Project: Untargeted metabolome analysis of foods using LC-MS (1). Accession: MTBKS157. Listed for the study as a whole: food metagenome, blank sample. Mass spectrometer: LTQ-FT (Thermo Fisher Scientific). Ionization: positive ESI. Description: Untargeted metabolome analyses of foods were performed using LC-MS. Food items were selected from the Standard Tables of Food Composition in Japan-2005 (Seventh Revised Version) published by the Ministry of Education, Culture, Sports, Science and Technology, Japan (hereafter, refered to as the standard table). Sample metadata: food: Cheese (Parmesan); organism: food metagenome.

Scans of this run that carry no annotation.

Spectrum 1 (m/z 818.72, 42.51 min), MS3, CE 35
[281.1329 6]; [285.1416 6]; [289.2913 11]; [367.0616 16]; [452.4432 7]; [480.5560 23]; [522.0912 7]; [532.3426 9]; [570.9850 11]; [577.4186 26]; [594.4539 13]; [627.5221 15]; [635.6868 7]; [644.5041 77]; [674.5063 6]; [675.7150 18]; [685.1790 21]; [704.9508 14]; [743.6758 26]; [744.5187 13]; [752.5808 27]; [753.2297 11]; [761.8906 8]; [790.4321 7]; [801.2073 55]; [802.0013 15]; [810.1302 100]; [810.8122 10]

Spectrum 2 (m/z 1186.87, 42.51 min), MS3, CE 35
[962.9803 100]; [1121.1021 8]

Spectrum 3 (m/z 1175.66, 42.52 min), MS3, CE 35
[852.9717 16]; [929.3638 100]; [992.7400 27]; [1079.8733 13]; [1131.7007 66]

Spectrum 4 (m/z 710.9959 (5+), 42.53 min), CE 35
[245.1522 8]; [489.2408 11]; [560.3628 13]; [650.5237 10]; [687.4847 8]; [724.0252 28]; [741.6655 6]; [748.9155 97]; [766.6682 98]; [790.9202 14]; [820.8342 7]; [827.6913 32]; [867.1177 15]; [916.2124 49]; [965.2476 74]; [998.2486 54]; [1021.9261 100]; [1884.8295 6]; [1933.4270 33]; [1935.0597 7]; [1955.1239 8]; [1959.1581 6]; [1963.0637 16]; [1968.6134 23]; [1983.4384 45]; [1985.1493 25]; [1989.7203 7]; [1997.5975 18]

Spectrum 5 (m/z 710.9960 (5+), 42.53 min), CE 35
[245.0843 8]; [489.2316 10]; [560.3654 12]; [650.6658 12]; [687.4974 11]; [717.1104 8]; [724.1365 22]; [748.9693 100]; [766.7391 80]; [790.9885 7]; [815.2484 6]; [820.6549 4]; [827.8467 23]; [867.0139 12]; [867.6512 5]; [916.2444 30]; [965.3382 62]; [998.3013 68]; [1021.9828 100]; [1934.4762 5]; [1962.6145 4]; [1974.4354 4]; [1975.0673 7]; [1976.4323 5]; [1977.2760 5]; [1982.3279 5]; [1995.5842 8]; [1998.2672 5]

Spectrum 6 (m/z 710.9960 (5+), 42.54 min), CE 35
[245.1324 7]; [489.2824 8]; [560.3922 9]; [620.7448 6]; [650.6949 10]; [687.3844 8]; [717.3707 5]; [724.2892 19]; [749.0294 100]; [766.8215 65]; [777.5623 6]; [790.9666 9]; [828.0484 14]; [867.2419 23]; [916.2332 30]; [965.4399 50]; [998.2142 30]; [998.8325 11]; [1022.0784 91]; [1954.4592 19]; [1959.6819 9]; [1981.5768 14]; [1989.1130 26]; [1992.6461 4]; [1994.5367 5]; [1996.2815 4]

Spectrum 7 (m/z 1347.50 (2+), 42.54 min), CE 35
[1323.1431 25]; [1410.3268 23]; [1455.5023 28]; [1456.8186 22]; [1459.2078 48]; [1468.6650 24]; [1484.8193 37]; [1488.2631 27]; [1499.5819 25]; [1500.7114 25]; [1557.6346 27]; [1611.6151 27]; [1667.2091 24]; [1669.5233 24]; [1697.3607 48]; [1709.9252 26]; [1717.0206 22]; [1762.2917 63]; [1911.0988 35]; [1937.2025 34]; [1968.7614 28]; [1972.7429 100]; [1973.7587 44]; [1981.6251 26]; [1991.8840 41]; [1993.4011 44]; [1995.9998 87]; [1999.1667 47]

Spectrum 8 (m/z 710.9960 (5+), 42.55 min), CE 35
[583.0641 15]; [647.3349 10]; [687.2194 14]; [695.9855 11]; [723.9376 23]; [748.7701 100]; [766.5547 79]; [827.6401 29]; [916.2244 30]; [965.0840 55]; [998.0401 49]; [1021.7109 84]; [1896.7512 11]; [1929.8475 12]; [1940.0422 11]; [1947.6711 13]; [1948.4950 22]; [1950.2498 14]; [1954.5212 12]; [1955.9099 14]; [1962.7423 18]; [1964.4075 32]; [1966.9240 14]; [1970.4822 10]; [1976.4625 11]; [1983.3396 34]; [1988.5583 38]; [1994.1671 13]

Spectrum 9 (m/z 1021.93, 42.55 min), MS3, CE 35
[337.8772 7]; [584.7758 8]; [617.5288 7]; [730.1868 6]; [731.0415 7]; [774.2064 6]; [776.4461 6]; [808.3357 8]; [847.9845 10]; [867.1578 15]; [871.0219 20]; [885.1252 8]; [922.6962 16]; [951.1765 13]; [959.6426 24]; [964.9741 6]; [969.2747 16]; [978.3766 19]; [984.2759 9]; [986.8047 6]; [988.7122 6]; [991.8279 10]; [993.4950 11]; [995.5074 6]; [998.3477 15]; [1001.4709 24]; [1004.7158 10]; [1010.2974 100]

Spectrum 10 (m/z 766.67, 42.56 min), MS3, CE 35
[221.1711 4]; [303.5733 5]; [582.7565 8]; [639.5844 7]; [650.5858 8]; [680.8367 12]; [683.2310 10]; [687.3406 40]; [705.0047 8]; [710.5693 5]; [713.5330 9]; [716.8976 9]; [719.5950 6]; [724.2758 85]; [726.3540 14]; [734.5827 4]; [738.6758 5]; [741.8886 6]; [749.0179 100]; [751.2174 4]; [758.0051 15]

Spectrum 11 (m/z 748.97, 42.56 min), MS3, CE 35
[646.4061 8]; [650.7159 65]; [652.6245 7]; [658.5628 7]; [667.2605 7]; [671.1259 4]; [680.4805 17]; [687.4820 100]; [694.9899 5]; [706.9444 10]; [708.0186 5]; [710.0782 8]; [716.5439 11]; [717.3093 43]; [718.2888 8]; [720.5764 19]; [722.0131 10]; [724.0965 67]; [725.5838 4]; [726.9067 9]; [734.0927 4]; [735.6456 7]

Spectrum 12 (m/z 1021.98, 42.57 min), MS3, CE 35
[636.6290 6]; [759.8059 10]; [805.5665 8]; [833.6404 10]; [834.3883 7]; [859.9733 14]; [867.1205 8]; [879.4473 11]; [891.0543 12]; [893.4010 9]; [903.2931 9]; [909.1271 9]; [922.7645 6]; [934.8835 16]; [937.6687 12]; [940.6591 6]; [952.5165 7]; [970.7024 10]; [981.9773 8]; [984.2717 25]; [996.2039 7]; [1001.5729 8]; [1003.5371 6]; [1004.4902 44]; [1006.6736 9]; [1007.3048 30]; [1010.2563 100]; [1012.6635 11]

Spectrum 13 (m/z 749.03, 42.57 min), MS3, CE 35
[620.6841 21]; [647.0588 6]; [648.6873 4]; [650.7497 94]; [656.1942 7]; [680.6195 10]; [687.3607 100]; [688.0340 6]; [688.8503 8]; [690.3946 5]; [697.1096 6]; [702.3365 5]; [717.2678 56]; [718.4302 9]; [719.7905 5]; [720.6866 14]; [724.1973 86]; [725.2844 12]; [734.7730 7]; [735.8718 8]; [740.8975 8]

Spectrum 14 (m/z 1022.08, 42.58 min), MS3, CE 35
[684.5375 7]; [723.7721 7]; [751.8680 11]; [883.3257 8]; [885.1401 8]; [903.6364 8]; [940.7449 18]; [941.6019 7]; [946.9314 17]; [958.9773 10]; [960.4907 9]; [968.2634 9]; [969.7450 16]; [978.7336 19]; [983.5388 8]; [984.4846 7]; [985.5565 9]; [988.9751 11]; [992.5500 8]; [997.3921 9]; [998.6577 6]; [1001.4866 23]; [1004.6483 7]; [1006.9518 22]; [1007.9078 10]; [1010.1920 100]; [1011.1077 10]; [1012.3342 9]

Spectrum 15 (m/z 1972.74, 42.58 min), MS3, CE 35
[1826.7593 8]; [1863.1362 15]; [1868.9927 15]; [1876.0898 5]; [1878.2732 6]; [1902.2156 10]; [1911.5325 53]; [1921.1472 33]; [1924.7754 11]; [1926.1277 10]; [1928.5662 15]; [1929.2756 9]; [1933.4260 12]; [1937.3772 25]; [1941.1931 33]; [1943.1414 100]; [1944.1858 21]; [1946.0530 6]; [1947.3535 11]; [1950.4868 23]; [1952.2473 16]; [1954.7522 8]; [1955.8538 9]; [1959.1953 6]; [1960.5144 15]; [1961.3750 10]; [1970.0701 22]; [1970.9460 22]

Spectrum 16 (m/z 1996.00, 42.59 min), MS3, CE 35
[1889.7422 11]; [1911.4448 7]; [1926.2976 8]; [1932.7451 30]; [1939.5740 4]; [1946.5623 13]; [1949.2043 5]; [1952.2498 9]; [1953.3032 7]; [1957.3318 5]; [1959.3572 8]; [1965.0261 11]; [1968.3174 5]; [1970.3503 16]; [1971.2319 100]; [1972.2239 5]; [1974.2849 5]; [1976.5715 13]; [1977.4426 14]; [1978.5134 8]; [1983.9644 8]; [1985.1973 11]; [1988.9146 14]; [1991.6968 11]; [1993.4263 25]; [1994.1982 4]

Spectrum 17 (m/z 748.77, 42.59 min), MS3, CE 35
[429.5651 8]; [430.6144 5]; [454.2709 8]; [564.5770 12]; [648.4785 6]; [650.5339 100]; [652.1494 17]; [658.5035 14]; [680.2249 47]; [680.9619 5]; [687.1989 71]; [689.1927 24]; [696.7177 5]; [712.9425 34]; [713.8958 25]; [716.8157 47]; [720.5756 32]; [722.7640 16]; [724.1608 60]

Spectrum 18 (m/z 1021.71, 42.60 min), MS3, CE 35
[519.4609 5]; [564.3330 4]; [675.7169 4]; [681.6484 5]; [714.8773 5]; [782.5803 12]; [856.6310 10]; [858.4763 12]; [907.2345 49]; [916.7274 13]; [921.7125 8]; [935.2601 17]; [939.7504 29]; [950.1089 4]; [957.9653 24]; [959.1703 25]; [962.9611 29]; [978.4607 25]; [989.6895 9]; [993.0574 11]; [996.1995 24]; [998.1367 14]; [1001.6150 11]; [1006.7521 100]; [1009.9392 70]; [1012.7717 4]

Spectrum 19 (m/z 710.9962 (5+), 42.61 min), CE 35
[245.1779 9]; [489.3150 8]; [560.3421 11]; [650.7244 16]; [687.4395 8]; [717.2210 7]; [724.1234 26]; [748.9767 91]; [766.7630 63]; [791.0862 8]; [820.7491 5]; [827.7807 28]; [867.3067 20]; [916.2250 35]; [964.8416 6]; [965.4649 50]; [998.3427 50]; [1022.0065 100]; [1922.3049 24]; [1945.2322 15]; [1955.9664 5]; [1960.5955 5]; [1967.4138 5]; [1968.4532 15]; [1971.6923 17]; [1990.5613 5]; [1997.7708 5]; [1999.8075 26]

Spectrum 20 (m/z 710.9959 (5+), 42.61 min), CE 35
[245.0260 6]; [489.2341 9]; [560.3241 10]; [583.0842 5]; [650.7115 16]; [687.4244 11]; [717.2289 5]; [724.0880 20]; [748.9164 86]; [766.6523 100]; [790.8758 5]; [815.0204 6]; [820.8029 6]; [827.6431 27]; [867.1326 19]; [916.2824 33]; [965.2788 50]; [997.9665 27]; [998.5938 33]; [1021.9322 97]; [1960.0289 6]; [1965.1882 10]; [1971.5846 5]; [1974.4172 12]; [1981.4799 4]; [1986.0935 12]; [1988.3674 38]; [1998.4778 14]

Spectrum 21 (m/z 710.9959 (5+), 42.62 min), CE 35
[245.2336 8]; [489.3183 12]; [560.3209 10]; [650.6851 16]; [687.4880 11]; [717.3076 5]; [724.2484 25]; [749.0045 100]; [766.8270 82]; [767.5051 6]; [777.5397 4]; [791.2197 13]; [815.1817 7]; [820.8588 8]; [827.7659 21]; [867.2289 17]; [916.3069 35]; [965.3945 61]; [998.3329 74]; [1021.8400 62]; [1022.4538 38]; [1907.4114 8]; [1965.3713 4]; [1969.1112 16]; [1971.7719 25]; [1972.4895 7]; [1995.2140 5]; [1999.9608 12]

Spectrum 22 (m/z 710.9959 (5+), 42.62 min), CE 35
[489.2704 15]; [560.2897 14]; [650.4663 23]; [687.3749 19]; [717.1292 12]; [724.0251 24]; [748.7838 100]; [766.5657 92]; [790.8604 22]; [815.1738 12]; [827.5546 36]; [867.1231 19]; [916.0991 32]; [965.1644 73]; [998.0520 56]; [1021.7361 90]; [1880.0300 17]; [1918.0876 26]; [1919.9343 13]; [1938.8655 37]; [1966.6243 17]; [1970.0468 12]; [1971.1576 13]; [1972.0944 17]; [1978.7952 17]; [1987.7551 12]; [1989.7343 15]; [1996.1957 16]

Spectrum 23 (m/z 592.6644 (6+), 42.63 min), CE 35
[245.1968 18]; [489.2458 13]; [526.5698 29]; [550.0019 85]; [574.0544 16]; [579.5364 43]; [583.1148 100]; [599.6012 19]; [613.5255 31]; [620.6325 34]; [633.0183 18]; [650.7128 39]; [659.2183 24]; [662.5157 25]; [687.5041 30]; [724.1786 28]; [749.0648 63]; [762.5801 35]; [766.8498 62]; [867.3892 15]; [916.1826 16]; [965.3804 33]; [1922.9988 20]; [1945.0569 16]; [1956.3777 23]; [1984.5697 17]; [1990.8356 19]; [1996.4159 36]

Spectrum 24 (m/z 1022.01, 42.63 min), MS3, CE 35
[714.7341 11]; [774.6917 13]; [810.6533 10]; [829.9390 15]; [848.0559 16]; [873.7272 10]; [904.3096 17]; [913.8184 11]; [916.7731 37]; [917.8090 13]; [959.9037 12]; [963.5673 16]; [965.2585 16]; [966.3052 15]; [967.3843 12]; [979.9268 11]; [983.1467 10]; [984.1373 28]; [984.9210 20]; [989.1251 65]; [992.0068 17]; [993.1570 11]; [998.1084 11]; [1001.2393 14]; [1004.6826 37]; [1006.9760 83]; [1010.3140 100]; [1012.0291 18]

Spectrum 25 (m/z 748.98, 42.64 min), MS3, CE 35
[231.2305 4]; [560.9280 4]; [583.1586 7]; [650.6138 50]; [652.2150 4]; [659.0222 8]; [671.3487 4]; [680.8332 20]; [687.4501 72]; [688.4277 4]; [717.2012 69]; [718.3199 4]; [720.5191 19]; [724.1652 100]; [725.0787 10]

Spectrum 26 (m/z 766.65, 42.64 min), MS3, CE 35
[355.3568 4]; [594.4381 8]; [651.9576 10]; [676.7411 8]; [687.3762 22]; [714.6543 4]; [717.3322 26]; [724.0867 40]; [731.6629 7]; [742.4204 10]; [744.6192 5]; [748.8949 100]

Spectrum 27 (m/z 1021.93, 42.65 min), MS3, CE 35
[410.3810 8]; [436.4057 10]; [567.2130 8]; [605.8339 14]; [729.5763 12]; [879.1957 12]; [919.1655 25]; [921.2303 9]; [922.6696 20]; [932.0524 21]; [933.7008 11]; [934.9319 15]; [940.1525 8]; [946.3660 12]; [959.8444 46]; [964.8896 42]; [970.4679 19]; [979.3008 36]; [984.0817 29]; [989.1379 22]; [993.0139 20]; [996.1045 27]; [1000.9768 8]; [1002.3755 23]; [1006.8073 72]; [1007.5669 32]; [1009.9810 100]; [1012.3032 10]

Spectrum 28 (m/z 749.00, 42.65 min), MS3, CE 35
[582.9838 8]; [621.0661 8]; [648.1207 4]; [650.5982 74]; [680.4776 12]; [687.5988 59]; [690.7640 9]; [702.1781 6]; [711.4381 7]; [713.2963 28]; [714.5522 7]; [717.1384 100]; [720.9604 19]; [724.1522 60]; [726.7972 6]; [731.3080 7]; [735.7647 8]

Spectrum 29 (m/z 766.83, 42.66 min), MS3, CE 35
[607.7388 8]; [650.7225 17]; [651.6081 4]; [652.7136 5]; [687.5744 28]; [710.5646 8]; [717.4224 30]; [720.1976 5]; [724.1266 65]; [724.9930 9]; [725.8309 4]; [728.3251 7]; [737.4581 6]; [738.9020 5]; [741.7214 7]; [749.0114 100]; [750.1611 9]; [751.5099 9]; [755.5685 16]

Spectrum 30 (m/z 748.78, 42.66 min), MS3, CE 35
[562.7215 27]; [582.7913 8]; [645.7495 16]; [650.6067 94]; [681.6310 14]; [687.3411 100]; [711.1411 16]; [715.3907 22]; [716.9579 69]; [724.3054 82]; [737.4114 31]; [740.1981 7]; [741.9379 5]

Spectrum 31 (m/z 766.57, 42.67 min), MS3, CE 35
[510.7528 6]; [713.0043 4]; [717.0409 39]; [724.0797 37]; [748.8591 100]

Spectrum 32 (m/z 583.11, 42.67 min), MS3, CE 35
[338.3626 9]; [356.5930 10]; [365.3126 34]; [382.1595 14]; [477.3882 21]; [483.5186 56]; [487.1463 44]; [498.1202 39]; [501.7194 30]; [507.2722 38]; [515.1235 12]; [519.5186 63]; [520.4714 39]; [525.1260 25]; [526.4454 42]; [529.3905 12]; [535.5703 10]; [544.1603 19]; [545.0526 36]; [549.9398 55]; [550.6493 15]; [561.9349 37]; [563.8325 25]; [567.7263 36]; [568.3661 13]; [571.4786 41]; [573.5991 100]; [574.9996 20]

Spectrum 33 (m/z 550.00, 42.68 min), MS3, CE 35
[254.1263 7]; [365.3682 9]; [437.4004 36]; [484.9595 8]; [487.6580 11]; [488.5145 11]; [489.1795 6]; [493.1163 10]; [498.5153 9]; [499.6739 4]; [500.3134 5]; [506.1684 7]; [506.9247 7]; [512.9744 6]; [519.6575 13]; [520.5009 18]; [532.4356 10]; [534.9052 28]; [538.2884 100]; [539.1895 21]; [540.7167 12]; [543.8184 9]

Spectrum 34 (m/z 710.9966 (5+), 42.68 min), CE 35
[245.1456 8]; [489.2850 10]; [560.3953 11]; [582.9970 5]; [620.6393 5]; [650.7098 16]; [687.4733 14]; [717.3033 6]; [724.2039 22]; [748.9895 100]; [766.7578 87]; [790.9636 7]; [815.0837 6]; [820.7825 6]; [827.7671 25]; [867.3746 16]; [916.3486 37]; [965.2714 56]; [998.3395 67]; [1022.0112 96]; [1897.0885 20]; [1905.1902 10]; [1947.3517 5]; [1949.2902 12]; [1979.7308 92]; [1982.7834 17]; [1985.0764 10]; [1991.7306 6]

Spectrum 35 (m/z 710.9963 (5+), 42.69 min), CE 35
[489.3887 11]; [560.4355 15]; [650.6301 18]; [687.3510 9]; [717.0279 9]; [724.1245 24]; [748.9440 100]; [766.7354 86]; [791.1420 8]; [820.7186 7]; [827.6688 36]; [867.1830 25]; [916.3193 38]; [965.1902 64]; [998.0163 32]; [998.6612 30]; [1021.9023 98]; [1913.8104 8]; [1957.3666 12]; [1960.0243 20]; [1961.4388 8]; [1970.5144 9]; [1982.2091 32]; [1984.7416 38]; [1992.5447 28]; [1996.4625 11]; [1998.3552 43]; [1999.2106 20]

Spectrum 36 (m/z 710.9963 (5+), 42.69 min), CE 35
[245.0683 9]; [489.2706 9]; [560.3359 13]; [650.6530 19]; [687.5180 16]; [724.2844 25]; [749.0388 98]; [766.8039 83]; [791.0886 9]; [815.0555 7]; [827.9235 29]; [866.9794 10]; [867.7552 7]; [916.3209 41]; [965.3187 61]; [998.4482 58]; [1022.0893 100]; [1917.0226 11]; [1942.8098 8]; [1960.3966 7]; [1968.4613 11]; [1973.2133 11]; [1982.1356 8]; [1983.7532 10]; [1985.0397 8]; [1987.7454 36]; [1988.4324 13]; [1997.8391 8]

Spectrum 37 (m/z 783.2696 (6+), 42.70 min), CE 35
[550.0500 40]; [582.9736 67]; [620.6982 59]; [647.1841 61]; [650.5300 22]; [748.9764 24]; [817.2560 51]; [847.7367 21]; [851.8491 91]; [852.8612 39]; [865.6335 18]; [902.2185 23]; [916.1525 30]; [916.8669 19]; [946.6055 81]; [965.1642 20]; [965.7939 29]; [984.3736 100]; [1060.3513 18]; [1924.8337 22]; [1934.5057 24]; [1946.1018 18]; [1957.0502 25]; [1967.7538 26]; [1968.6990 55]; [1976.8729 32]; [1986.5144 36]; [1996.5056 18]

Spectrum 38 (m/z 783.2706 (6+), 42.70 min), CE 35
[549.9874 26]; [583.0565 68]; [620.7212 63]; [647.1756 80]; [650.8229 22]; [817.2430 50]; [847.5436 29]; [852.0152 100]; [865.4665 23]; [867.2187 21]; [902.4083 29]; [916.2517 45]; [946.5608 83]; [965.5206 33]; [984.1015 48]; [984.7584 43]; [1060.4092 23]; [1923.9200 24]; [1938.3489 40]; [1966.0970 41]; [1976.2517 36]; [1978.0682 22]; [1980.3798 32]; [1984.7921 35]; [1987.7312 33]; [1991.4581 62]; [1995.5526 36]; [1997.4449 33]

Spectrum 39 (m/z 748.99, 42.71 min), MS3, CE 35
[429.6913 6]; [550.4349 7]; [621.0102 12]; [650.6382 25]; [665.6323 7]; [675.7601 7]; [681.3029 14]; [687.4152 100]; [688.0505 17]; [691.2875 6]; [692.5062 15]; [706.7034 6]; [717.1056 71]; [717.9453 4]; [724.0788 78]; [725.4879 16]; [731.3967 4]; [733.3267 5]; [736.3239 7]

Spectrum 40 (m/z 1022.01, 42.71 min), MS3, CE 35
[662.6058 11]; [873.5345 8]; [890.7493 24]; [892.6572 10]; [894.7217 8]; [909.3147 8]; [934.8954 17]; [941.4199 11]; [951.3354 11]; [957.9583 8]; [965.3218 17]; [973.5200 19]; [979.4429 19]; [982.9985 48]; [984.2214 37]; [986.5066 8]; [988.3292 19]; [992.3242 23]; [992.9995 8]; [995.4552 12]; [1000.9479 20]; [1001.6963 21]; [1004.2239 26]; [1006.7490 28]; [1007.4110 10]; [1008.5736 21]; [1009.8372 41]; [1010.5502 100]

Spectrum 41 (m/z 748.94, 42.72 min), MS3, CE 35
[624.0274 4]; [650.5768 100]; [653.0125 7]; [663.5882 7]; [675.6730 9]; [680.4758 12]; [687.2348 49]; [688.0733 9]; [709.7675 5]; [712.9869 24]; [714.0861 13]; [717.2478 61]; [719.7723 8]; [724.0150 74]; [741.7972 6]

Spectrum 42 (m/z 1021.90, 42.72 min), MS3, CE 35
[711.4041 14]; [729.7463 13]; [752.2977 29]; [870.0601 14]; [879.7841 15]; [891.8760 15]; [898.1228 16]; [902.7855 13]; [915.9180 18]; [922.0773 15]; [940.4819 56]; [947.1244 23]; [959.6544 19]; [965.2769 36]; [967.0444 34]; [969.1670 17]; [970.0288 15]; [977.9883 40]; [978.8391 22]; [984.6370 43]; [985.5563 13]; [989.2148 18]; [992.5684 15]; [998.5565 14]; [1001.7958 64]; [1007.0292 36]; [1010.0016 100]; [1010.7048 96]

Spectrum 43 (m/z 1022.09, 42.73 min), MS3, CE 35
[675.1167 25]; [682.8544 31]; [709.5270 24]; [732.3693 20]; [891.1904 22]; [903.6482 25]; [909.8103 25]; [910.6145 17]; [935.6464 28]; [936.8392 18]; [964.7681 34]; [968.0295 31]; [970.6335 18]; [971.7057 23]; [977.9006 38]; [979.2216 17]; [980.0278 24]; [984.2578 82]; [988.8793 27]; [990.1775 32]; [997.9532 52]; [1001.8154 17]; [1004.6907 85]; [1006.7092 79]; [1007.6394 56]; [1010.0790 100]; [1010.8177 34]; [1012.7217 17]

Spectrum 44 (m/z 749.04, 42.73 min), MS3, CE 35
[388.4258 11]; [516.3408 5]; [583.2199 4]; [614.6240 9]; [620.7337 30]; [650.6885 45]; [659.8875 5]; [675.6360 13]; [680.4592 15]; [684.6349 6]; [687.3640 62]; [688.8039 7]; [692.7380 4]; [697.5439 5]; [713.2905 8]; [717.2736 59]; [721.0872 12]; [724.3954 100]; [733.3339 10]; [735.9042 4]

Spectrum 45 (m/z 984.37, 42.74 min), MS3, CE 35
[533.5098 55]; [549.1143 32]; [570.1115 29]; [607.3541 41]; [609.8099 29]; [626.4534 42]; [686.5389 42]; [695.0961 50]; [695.8297 83]; [731.6221 35]; [772.5024 23]; [774.6787 25]; [786.8115 35]; [791.5089 24]; [794.1136 25]; [808.4834 46]; [816.9373 44]; [817.6000 66]; [852.7081 97]; [853.5195 55]; [892.7522 25]; [902.6450 100]; [917.6947 56]; [933.1953 25]; [940.2012 98]; [944.6292 48]; [946.8383 80]; [973.0184 38]

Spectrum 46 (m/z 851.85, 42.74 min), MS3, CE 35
[316.4516 21]; [356.2552 28]; [445.0291 18]; [532.5828 23]; [582.5876 43]; [602.7608 31]; [629.4757 62]; [654.2154 46]; [677.1304 22]; [686.6010 18]; [695.0386 69]; [697.5322 27]; [703.0118 35]; [719.3594 26]; [723.0393 26]; [727.4575 74]; [731.5662 32]; [743.5370 21]; [758.4360 29]; [781.7020 32]; [785.5751 79]; [787.2430 94]; [811.1362 44]; [814.3646 98]; [816.9550 91]; [823.2516 100]; [833.5024 88]; [843.1992 31]

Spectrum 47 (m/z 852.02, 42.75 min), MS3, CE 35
[315.9821 19]; [326.0741 15]; [430.4717 16]; [452.3190 28]; [454.1326 25]; [552.6938 17]; [576.2873 19]; [581.9924 77]; [601.6111 18]; [603.5570 14]; [621.0204 21]; [654.3409 35]; [665.6491 19]; [679.4727 21]; [695.3057 49]; [727.5577 26]; [742.8129 31]; [768.6815 32]; [778.6426 43]; [785.6547 27]; [789.8740 21]; [814.1503 14]; [817.3060 100]; [820.9391 17]; [828.0188 52]; [833.6003 18]; [834.6655 22]; [842.6080 50]

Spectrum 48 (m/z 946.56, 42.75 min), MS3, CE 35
[338.3486 10]; [474.2720 11]; [500.7510 16]; [539.2512 9]; [584.5424 7]; [613.4019 7]; [629.5004 8]; [642.3537 12]; [651.6951 23]; [664.5859 6]; [695.4748 100]; [720.5040 6]; [733.0430 6]; [760.5701 8]; [815.8616 10]; [817.1097 28]; [818.1711 21]; [850.9199 10]; [852.7544 44]; [859.5629 13]; [860.2330 32]; [874.1876 8]; [888.0202 15]; [888.6400 8]; [897.2714 25]; [904.5865 6]; [916.5327 29]; [918.1517 8]

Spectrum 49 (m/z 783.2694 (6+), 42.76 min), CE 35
[549.9387 34]; [583.0253 42]; [620.7490 49]; [647.1757 76]; [766.8597 25]; [816.9930 26]; [817.6608 39]; [847.6732 30]; [851.8940 79]; [852.9257 28]; [902.2516 30]; [916.1762 35]; [946.3403 28]; [946.9694 40]; [965.2609 47]; [984.0625 56]; [1881.9742 28]; [1914.6775 27]; [1920.9877 28]; [1942.0590 25]; [1969.2220 69]; [1970.5043 38]; [1977.2264 56]; [1984.1703 34]; [1985.1190 53]; [1995.5247 100]; [1996.8859 32]; [1998.0704 61]

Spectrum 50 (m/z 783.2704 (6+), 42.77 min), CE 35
[550.0044 45]; [583.0150 78]; [620.8051 66]; [647.1499 66]; [766.9114 24]; [817.3491 84]; [847.9083 29]; [851.8658 59]; [852.7579 54]; [902.3192 29]; [916.2822 48]; [946.6492 62]; [965.2017 23]; [984.4644 100]; [998.2574 27]; [1017.2444 34]; [1135.1774 26]; [1922.4899 34]; [1935.6163 37]; [1939.5817 31]; [1945.1272 29]; [1953.7244 26]; [1960.6580 27]; [1975.3329 37]; [1976.6642 24]; [1990.4523 44]; [1994.7351 46]; [1996.9143 25]

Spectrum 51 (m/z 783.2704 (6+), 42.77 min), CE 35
[506.9377 31]; [583.0585 78]; [620.6972 66]; [646.9336 64]; [647.5912 43]; [749.1691 40]; [816.9803 51]; [817.8004 52]; [847.7588 47]; [851.8292 94]; [852.6271 78]; [867.3261 26]; [916.4121 53]; [946.7271 95]; [965.5659 57]; [984.3801 97]; [1060.1702 32]; [1860.5382 29]; [1911.3475 44]; [1927.0524 68]; [1932.6517 41]; [1942.0983 100]; [1961.6327 29]; [1973.1302 28]; [1975.6711 26]; [1985.4196 28]; [1990.4437 28]; [1997.7460 29]
